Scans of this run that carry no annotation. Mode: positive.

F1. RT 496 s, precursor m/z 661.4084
peak 661.415 / 100 | peak 343.226 / 26 | peak 589.355 / 26 | peak 476.276 / 15 | peak 590.357 / 15 | peak 548.345 / 10 | peak 462.254 / 8 | peak 335.204 / 7 | peak 222.104 / 6 | peak 333.146 / 6 | peak 534.307 / 5 | peak 435.249 / 5 | peak 154.083 / 4 | peak 253.140 / 4

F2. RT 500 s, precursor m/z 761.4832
peak 307.226 / 100 | peak 501.360 / 34 | peak 184.075 / 24 | peak 275.201 / 22 | peak 308.230 / 20 | peak 502.364 / 18 | peak 121.100 / 18 | peak 413.220 / 15 | peak 215.180 / 14 | peak 269.176 / 13 | peak 257.191 / 13 | peak 135.115 / 13 | peak 541.385 / 12 | peak 231.175 / 11 | peak 195.145 / 9 | peak 581.434 / 9 | peak 107.084 / 9 | peak 147.113 / 9 | peak 199.144 / 8 | peak 133.100 / 8 | peak 235.170 / 8 | peak 309.208 / 8 | peak 149.128 / 8 | peak 349.240 / 8 | peak 173.133 / 7 | peak 335.262 / 7 | peak 191.144 / 7 | peak 501.317 / 6

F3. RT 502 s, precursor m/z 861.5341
peak 861.532 / 100 | peak 583.312 / 16 | peak 365.236 / 11 | peak 801.486 / 9 | peak 519.299 / 9 | peak 519.269 / 7 | peak 525.230 / 5 | peak 243.078 / 4 | peak 365.200 / 4 | peak 257.189 / 4

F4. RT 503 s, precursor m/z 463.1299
peak 299.062 / 100 | peak 225.042 / 99 | peak 223.064 / 44 | peak 300.064 / 28 | peak 301.060 / 19 | peak 226.044 / 16 | peak 285.011 / 13 | peak 227.037 / 9 | peak 167.056 / 9 | peak 224.066 / 9 | peak 281.047 / 9 | peak 207.033 / 8 | peak 355.071 / 6 | peak 283.032 / 5 | peak 266.999 / 5 | peak 282.049 / 3 | peak 284.034 / 3 | peak 149.044 / 2 | peak 356.073 / 2 | peak 303.025 / 2

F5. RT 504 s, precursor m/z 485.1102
peak 485.112 / 100 | peak 225.043 / 17 | peak 301.056 / 10 | peak 223.064 / 7 | peak 226.052 / 6 | peak 227.048 / 5 | peak 300.062 / 5 | peak 302.063 / 5 | peak 224.062 / 4 | peak 317.178 / 3 | peak 299.075 / 3 | peak 93.071 / 3 | peak 123.026 / 3 | peak 187.987 / 3 | peak 228.037 / 3 | peak 99.078 / 2

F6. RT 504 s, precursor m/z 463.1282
peak 225.043 / 100 | peak 299.062 / 100 | peak 223.064 / 47 | peak 300.062 / 22 | peak 226.042 / 20 | peak 285.012 / 17 | peak 281.050 / 15 | peak 283.030 / 13 | peak 301.058 / 9 | peak 227.035 / 9 | peak 207.030 / 8 | peak 224.065 / 8 | peak 167.055 / 8 | peak 355.071 / 6 | peak 266.998 / 4 | peak 287.007 / 3 | peak 282.050 / 3 | peak 286.010 / 3 | peak 359.028 / 3 | peak 303.022 / 2 | peak 228.023 / 2 | peak 284.033 / 2

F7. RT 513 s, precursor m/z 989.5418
peak 989.547 / 100 | peak 681.335 / 9 | peak 711.321 / 9 | peak 553.263 / 5 | peak 987.588 / 4 | peak 285.103 / 4

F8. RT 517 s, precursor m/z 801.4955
peak 519.285 / 100 | peak 523.256 / 85 | peak 275.204 / 42 | peak 313.270 / 34 | peak 305.169 / 32 | peak 799.478 / 32 | peak 524.258 / 27 | peak 491.262 / 21 | peak 722.479 / 20 | peak 307.233 / 20 | peak 743.427 / 19 | peak 134.095 / 18 | peak 703.404 / 18 | peak 339.218 / 17 | peak 744.415 / 16 | peak 520.293 / 15 | peak 147.116 / 15 | peak 335.262 / 15 | peak 127.035 / 14 | peak 663.865 / 14 | peak 771.009 / 14 | peak 115.071 / 14 | peak 219.060 / 14

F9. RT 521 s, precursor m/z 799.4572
peak 799.461 / 100 | peak 491.261 / 34 | peak 519.303 / 11 | peak 523.253 / 10 | peak 335.254 / 9 | peak 797.441 / 8 | peak 159.122 / 6 | peak 493.283 / 6 | peak 331.183 / 6 | peak 549.270 / 6 | peak 492.255 / 5 | peak 91.040 / 5 | peak 311.260 / 5 | peak 305.181 / 4 | peak 107.083 / 4 | peak 361.206 / 4 | peak 412.247 / 3 | peak 195.140 / 3 | peak 469.266 / 3 | peak 330.170 / 3 | peak 291.198 / 3 | peak 523.306 / 3

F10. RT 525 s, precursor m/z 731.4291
peak 731.433 / 100 | peak 519.292 / 37 | peak 453.210 / 14 | peak 520.290 / 7 | peak 521.285 / 5 | peak 454.212 / 5 | peak 335.262 / 5 | peak 622.036 / 5 | peak 594.278 / 4 | peak 505.398 / 4 | peak 121.102 / 3 | peak 569.376 / 3 | peak 318.133 / 3

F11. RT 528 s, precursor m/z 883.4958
peak 883.508 / 100 | peak 627.253 / 7 | peak 827.492 / 6 | peak 128.042 / 5 | peak 137.131 / 5

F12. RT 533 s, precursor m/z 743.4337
peak 743.434 / 100 | peak 519.294 / 20 | peak 465.203 / 10 | peak 466.211 / 6 | peak 520.298 / 4 | peak 335.259 / 3 | peak 127.037 / 2 | peak 415.236 / 2 | peak 331.212 / 2 | peak 91.041 / 1 | peak 81.068 / 1 | peak 133.098 / 1 | peak 281.170 / 1 | peak 581.393 / 1 | peak 261.223 / 1 | peak 741.440 / 1 | peak 520.264 / 1 | peak 467.207 / 1 | peak 339.253 / 1 | peak 121.063 / 1 | peak 247.129 / 1 | peak 412.196 / 1 | peak 207.138 / 1 | peak 247.166 / 1 | peak 105.070 / 1 | peak 185.041 / 1 | peak 283.161 / 1 | peak 351.236 / 1

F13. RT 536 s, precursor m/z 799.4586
peak 799.459 / 100 | peak 491.263 / 24 | peak 549.268 / 7 | peak 492.268 / 6 | peak 331.189 / 5 | peak 550.262 / 3 | peak 743.433 / 2 | peak 291.195 / 1 | peak 347.152 / 1 | peak 119.087 / 1 | peak 493.266 / 1 | peak 184.073 / 1 | peak 465.195 / 1 | peak 307.225 / 1 | peak 308.233 / 1 | peak 243.083 / 1 | peak 311.133 / 1 | peak 332.185 / 1 | peak 292.206 / 1 | peak 401.235 / 1 | peak 294.054 / 1 | peak 97.031 / 1 | peak 181.082 / 1 | peak 172.101 / 1 | peak 203.049 / 1 | peak 366.251 / 1 | peak 215.033 / 1 | peak 299.124 / 1

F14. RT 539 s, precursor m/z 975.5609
peak 975.568 / 100 | peak 697.337 / 4 | peak 681.359 / 4 | peak 335.254 / 3 | peak 698.349 / 2 | peak 353.270 / 2 | peak 682.355 / 2 | peak 133.099 / 2 | peak 337.272 / 1 | peak 814.509 / 1 | peak 611.482 / 1

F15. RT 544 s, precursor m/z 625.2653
peak 622.029 / 100 | peak 623.032 / 31 | peak 540.006 / 16 | peak 477.988 / 6 | peak 558.016 / 6 | peak 541.011 / 4 | peak 393.970 / 4 | peak 455.987 / 4 | peak 475.994 / 3 | peak 331.953 / 3 | peak 415.974 / 2 | peak 413.976 / 2 | peak 351.960 / 2

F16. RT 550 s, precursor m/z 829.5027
peak 829.508 / 100 | peak 519.295 / 14 | peak 827.542 / 8 | peak 663.372 / 6 | peak 551.287 / 5 | peak 333.208 / 5 | peak 566.540 / 5 | peak 827.490 / 4 | peak 520.292 / 4 | peak 313.279 / 3 | peak 667.455 / 2 | peak 826.484 / 2 | peak 243.085 / 2 | peak 622.978 / 2 | peak 221.112 / 2 | peak 567.566 / 2 | peak 123.040 / 2 | peak 109.026 / 2 | peak 691.441 / 2 | peak 135.115 / 2 | peak 743.447 / 1 | peak 251.126 / 1 | peak 337.159 / 1 | peak 181.086 / 1 | peak 331.192 / 1 | peak 762.445 / 1

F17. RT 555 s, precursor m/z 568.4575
peak 368.350 / 100 | peak 311.293 / 28 | peak 369.354 / 19 | peak 284.298 / 13 | peak 312.294 / 12 | peak 394.375 / 12 | peak 568.465 / 10 | peak 285.297 / 8 | peak 135.114 / 8 | peak 171.115 / 8 | peak 123.118 / 7 | peak 283.263 / 7 | peak 312.323 / 6 | peak 367.194 / 6 | peak 119.084 / 6 | peak 313.296 / 6 | peak 121.104 / 6 | peak 165.090 / 6 | peak 483.198 / 6 | peak 302.302 / 6 | peak 185.082 / 5 | peak 84.082 / 5 | peak 159.116 / 5 | peak 162.968 / 5 | peak 239.204 / 5

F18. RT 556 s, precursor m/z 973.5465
peak 973.550 / 100 | peak 970.588 / 9 | peak 969.576 / 8 | peak 681.352 / 5 | peak 971.588 / 4 | peak 695.324 / 4 | peak 682.360 / 3 | peak 970.473 / 2 | peak 737.246 / 2 | peak 495.313 / 2 | peak 696.318 / 2 | peak 81.065 / 2 | peak 335.258 / 2

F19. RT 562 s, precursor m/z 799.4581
peak 799.462 / 100 | peak 519.294 / 20 | peak 521.241 / 13 | peak 121.099 / 5 | peak 147.120 / 4 | peak 335.259 / 4 | peak 289.185 / 4 | peak 261.219 / 4 | peak 426.155 / 3 | peak 520.292 / 3 | peak 423.146 / 3 | peak 521.156 / 3

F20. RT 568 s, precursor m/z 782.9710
peak 491.263 / 100 | peak 184.072 / 32 | peak 535.291 / 28 | peak 492.268 / 21 | peak 307.224 / 18 | peak 469.273 / 8 | peak 313.278 / 7 | peak 215.182 / 7 | peak 260.209 / 7 | peak 190.168 / 6 | peak 507.256 / 6 | peak 133.103 / 6 | peak 536.279 / 6 | peak 308.237 / 5 | peak 335.216 / 5 | peak 171.116 / 5 | peak 333.250 / 5 | peak 584.435 / 5 | peak 213.163 / 5 | peak 317.218 / 4 | peak 119.084 / 4 | peak 623.431 / 4 | peak 121.103 / 4 | peak 315.197 / 4 | peak 241.195 / 4 | peak 413.188 / 4 | peak 333.156 / 4 | peak 259.215 / 3

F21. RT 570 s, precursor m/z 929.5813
peak 313.273 / 100 | peak 507.402 / 60 | peak 547.436 / 23 | peak 269.177 / 22 | peak 413.217 / 21 | peak 314.273 / 17 | peak 548.435 / 16 | peak 173.046 / 13 | peak 453.242 / 13 | peak 508.402 / 13 | peak 275.203 / 12 | peak 159.117 / 11 | peak 309.198 / 11 | peak 133.102 / 10 | peak 291.193 / 10 | peak 785.480 / 9 | peak 379.207 / 8 | peak 414.218 / 8 | peak 587.471 / 7 | peak 303.157 / 7 | peak 383.276 / 7 | peak 107.081 / 7 | peak 349.239 / 6 | peak 123.078 / 6 | peak 195.138 / 6 | peak 927.581 / 6 | peak 270.177 / 6 | peak 239.244 / 6

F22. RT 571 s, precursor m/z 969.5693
peak 969.574 / 100 | peak 829.495 / 7 | peak 257.183 / 6 | peak 713.326 / 6 | peak 349.233 / 5 | peak 347.033 / 4 | peak 365.119 / 4 | peak 830.513 / 4 | peak 659.350 / 4 | peak 572.082 / 3

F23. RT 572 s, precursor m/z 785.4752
peak 785.480 / 100 | peak 507.256 / 21 | peak 184.074 / 16 | peak 783.464 / 11 | peak 519.294 / 9 | peak 508.263 / 6 | peak 335.258 / 5 | peak 520.298 / 4 | peak 275.199 / 2 | peak 121.100 / 2 | peak 145.099 / 2 | peak 491.261 / 2 | peak 529.377 / 2 | peak 489.352 / 2 | peak 609.445 / 1 | peak 131.079 / 1 | peak 257.180 / 1 | peak 783.384 / 1 | peak 529.408 / 1 | peak 289.181 / 1 | peak 95.084 / 1 | peak 269.172 / 1 | peak 261.222 / 1 | peak 133.097 / 1 | peak 119.082 / 1 | peak 313.271 / 1 | peak 533.265 / 1 | peak 159.115 / 1

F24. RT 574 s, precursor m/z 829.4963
peak 829.506 / 100 | peak 519.294 / 13 | peak 520.298 / 8 | peak 551.281 / 6 | peak 507.403 / 3 | peak 333.206 / 3 | peak 313.271 / 2 | peak 566.546 / 2 | peak 269.175 / 2 | peak 573.482 / 2 | peak 731.429 / 1 | peak 663.373 / 1 | peak 827.491 / 1 | peak 497.317 / 1 | peak 552.297 / 1 | peak 239.242 / 1 | peak 335.254 / 1 | peak 718.431 / 1 | peak 717.424 / 1 | peak 121.095 / 1 | peak 179.141 / 1 | peak 508.400 / 1 | peak 334.202 / 1 | peak 732.431 / 1 | peak 91.022 / 1 | peak 314.275 / 1 | peak 97.020 / 1 | peak 127.040 / 1

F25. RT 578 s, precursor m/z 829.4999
peak 829.508 / 100 | peak 551.284 / 10 | peak 519.294 / 8 | peak 507.406 / 4 | peak 520.302 / 4 | peak 552.283 / 3 | peak 313.275 / 3 | peak 333.204 / 3 | peak 573.487 / 3 | peak 827.486 / 2 | peak 826.472 / 2 | peak 521.308 / 2 | peak 269.175 / 2 | peak 717.420 / 2 | peak 109.099 / 2 | peak 566.549 / 2 | peak 184.075 / 2 | peak 551.198 / 2 | peak 731.433 / 2 | peak 195.139 / 2 | peak 314.277 / 1 | peak 147.111 / 1 | peak 243.078 / 1 | peak 413.220 / 1 | peak 453.203 / 1 | peak 508.400 / 1 | peak 414.221 / 1 | peak 825.453 / 1

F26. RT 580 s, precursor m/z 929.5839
peak 507.401 / 100 | peak 313.273 / 95 | peak 413.219 / 39 | peak 508.411 / 36 | peak 651.452 / 23 | peak 275.200 / 22 | peak 195.138 / 21 | peak 269.171 / 19 | peak 314.276 / 16 | peak 149.132 / 13 | peak 588.475 / 11 | peak 239.239 / 11 | peak 339.186 / 11 | peak 173.045 / 9 | peak 349.231 / 8 | peak 257.193 / 7 | peak 653.450 / 7 | peak 509.411 / 6 | peak 587.470 / 6 | peak 229.137 / 6 | peak 507.338 / 6 | peak 253.148 / 6 | peak 414.217 / 5 | peak 383.285 / 5 | peak 177.104 / 5 | peak 331.224 / 5 | peak 437.239 / 5 | peak 605.474 / 5

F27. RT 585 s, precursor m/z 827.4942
peak 827.493 / 100 | peak 519.291 / 23 | peak 520.303 / 11 | peak 566.548 / 9 | peak 263.206 / 8 | peak 549.258 / 5 | peak 205.145 / 5 | peak 279.119 / 5 | peak 355.104 / 5 | peak 551.283 / 5

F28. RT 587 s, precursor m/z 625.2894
peak 622.029 / 100 | peak 623.032 / 31 | peak 540.006 / 14 | peak 623.286 / 10 | peak 591.259 / 6 | peak 477.989 / 5 | peak 558.016 / 5 | peak 549.252 / 5 | peak 531.237 / 4 | peak 393.970 / 4 | peak 541.009 / 3 | peak 559.233 / 3 | peak 475.994 / 3 | peak 455.988 / 3 | peak 592.263 / 3 | peak 331.954 / 2

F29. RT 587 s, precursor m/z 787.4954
peak 184.073 / 100 | peak 785.475 / 62 | peak 784.468 / 62 | peak 335.262 / 13 | peak 787.489 / 12 | peak 185.073 / 11 | peak 534.273 / 10 | peak 783.483 / 10 | peak 520.296 / 9 | peak 625.437 / 7 | peak 273.189 / 7 | peak 291.197 / 7 | peak 155.089 / 6 | peak 177.087 / 6 | peak 189.129 / 6 | peak 123.045 / 6 | peak 519.307 / 6 | peak 507.255 / 6 | peak 785.308 / 5 | peak 491.265 / 5 | peak 336.251 / 5 | peak 369.252 / 5 | peak 121.103 / 5 | peak 169.127 / 5 | peak 622.024 / 4

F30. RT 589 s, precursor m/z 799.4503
peak 799.461 / 100 | peak 519.297 / 27 | peak 781.451 / 22 | peak 503.224 / 12 | peak 285.148 / 10 | peak 782.462 / 10 | peak 259.072 / 8 | peak 184.075 / 7 | peak 782.398 / 6 | peak 701.378 / 6 | peak 520.311 / 5 | peak 123.041 / 5 | peak 521.244 / 5 | peak 123.121 / 4 | peak 303.153 / 4 | peak 188.116 / 4 | peak 395.138 / 4

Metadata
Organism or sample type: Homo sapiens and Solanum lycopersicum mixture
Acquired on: maXis
Sample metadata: extract: 70/30 methanol/water, SPE Oasis HLB; material: mixture of human serum (NIST SRM 1950), human fecal extracts and tomato seedling extract; serum percent: 0
Project: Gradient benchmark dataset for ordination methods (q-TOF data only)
